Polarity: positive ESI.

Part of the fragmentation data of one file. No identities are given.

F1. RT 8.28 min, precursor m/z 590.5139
{"ions": [[590.5139,999]]}

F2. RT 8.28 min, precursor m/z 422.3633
{"ions": [[422.3633,999]]}

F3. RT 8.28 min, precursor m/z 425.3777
{"ions": [[425.3777,999]]}

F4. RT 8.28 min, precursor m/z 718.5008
{"ions": [[718.5013,999]]}

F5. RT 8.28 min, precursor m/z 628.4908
{"ions": [[69.8328,48],[628.4909,999]]}

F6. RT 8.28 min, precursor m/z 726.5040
{"ions": [[667.4304,617],[726.5038,999]]}

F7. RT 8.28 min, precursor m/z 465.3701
{"ions": [[465.3700,999]]}

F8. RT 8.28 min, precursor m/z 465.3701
{"ions": [[51.7080,50],[465.3705,999]]}

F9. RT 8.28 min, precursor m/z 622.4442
{"ions": [[86.0964,70],[184.0734,999],[604.4927,216],[622.4391,692]]}

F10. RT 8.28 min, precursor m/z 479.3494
{"ions": [[53.2613,48],[479.3498,999]]}

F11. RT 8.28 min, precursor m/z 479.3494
{"ions": [[53.2613,46],[479.3500,999]]}

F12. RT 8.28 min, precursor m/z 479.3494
{"ions": [[53.2613,47],[479.3489,999]]}

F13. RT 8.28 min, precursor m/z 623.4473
{"ions": [[622.4440,999],[623.4471,358]]}

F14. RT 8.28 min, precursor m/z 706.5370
{"ions": [[706.5371,999]]}

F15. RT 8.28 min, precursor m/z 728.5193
{"ions": [[728.5194,999]]}

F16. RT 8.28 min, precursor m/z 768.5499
{"ions": [[768.5503,999]]}

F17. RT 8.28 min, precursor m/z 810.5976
{"ions": [[810.5977,999]]}

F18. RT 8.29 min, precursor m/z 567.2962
{"ions": [[567.2961,999]]}

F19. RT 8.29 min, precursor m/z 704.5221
{"ions": [[704.5221,999]]}

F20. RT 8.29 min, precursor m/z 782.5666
{"ions": [[782.5663,999]]}

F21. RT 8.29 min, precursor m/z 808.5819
{"ions": [[808.5820,999]]}

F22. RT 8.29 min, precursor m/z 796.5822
{"ions": [[796.5821,999]]}

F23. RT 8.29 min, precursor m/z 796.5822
{"ions": [[88.5100,49],[192.0398,15],[796.5822,999]]}

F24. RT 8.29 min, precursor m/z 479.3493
{"ions": [[53.2612,47],[479.3496,999]]}

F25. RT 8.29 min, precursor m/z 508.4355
{"ions": [[508.4354,999]]}

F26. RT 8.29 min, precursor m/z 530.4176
{"ions": [[58.9356,49],[530.4178,999]]}

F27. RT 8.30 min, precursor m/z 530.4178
{"ions": [[58.9357,50],[530.4178,999]]}

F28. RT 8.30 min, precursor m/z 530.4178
{"ions": [[58.9357,50],[530.4182,999]]}

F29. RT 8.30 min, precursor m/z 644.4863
{"ions": [[530.4178,823],[531.4211,304],[532.4240,49],[622.5037,317],[623.5070,129],[624.5110,39],[644.4863,999]]}

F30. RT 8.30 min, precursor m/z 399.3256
{"ions": [[95.0855,100],[381.3154,141],[399.3259,999]]}

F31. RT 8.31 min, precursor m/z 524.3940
{"ions": [[59.0492,798],[524.3995,999]]}

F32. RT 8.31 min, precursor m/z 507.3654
{"ions": [[457.3675,999],[458.3708,314],[504.3682,47],[507.3654,894]]}

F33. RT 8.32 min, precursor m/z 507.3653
{"ions": [[56.3742,49],[490.4250,63],[507.3653,999]]}

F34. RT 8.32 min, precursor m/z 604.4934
{"ions": [[568.4713,290],[586.4834,999],[604.5008,836]]}

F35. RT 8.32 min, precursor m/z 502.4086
{"ions": [[500.4103,123],[502.4090,999]]}

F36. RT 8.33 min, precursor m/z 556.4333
{"ions": [[61.8263,49],[556.4331,999]]}

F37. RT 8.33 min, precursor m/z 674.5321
{"ions": [[74.9487,47],[674.5323,999]]}

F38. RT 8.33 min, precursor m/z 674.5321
{"ions": [[74.9488,46],[674.5337,999]]}

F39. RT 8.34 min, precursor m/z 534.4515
{"ions": [[534.4515,999]]}

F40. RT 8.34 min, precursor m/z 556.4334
{"ions": [[61.8263,49],[556.4334,999]]}
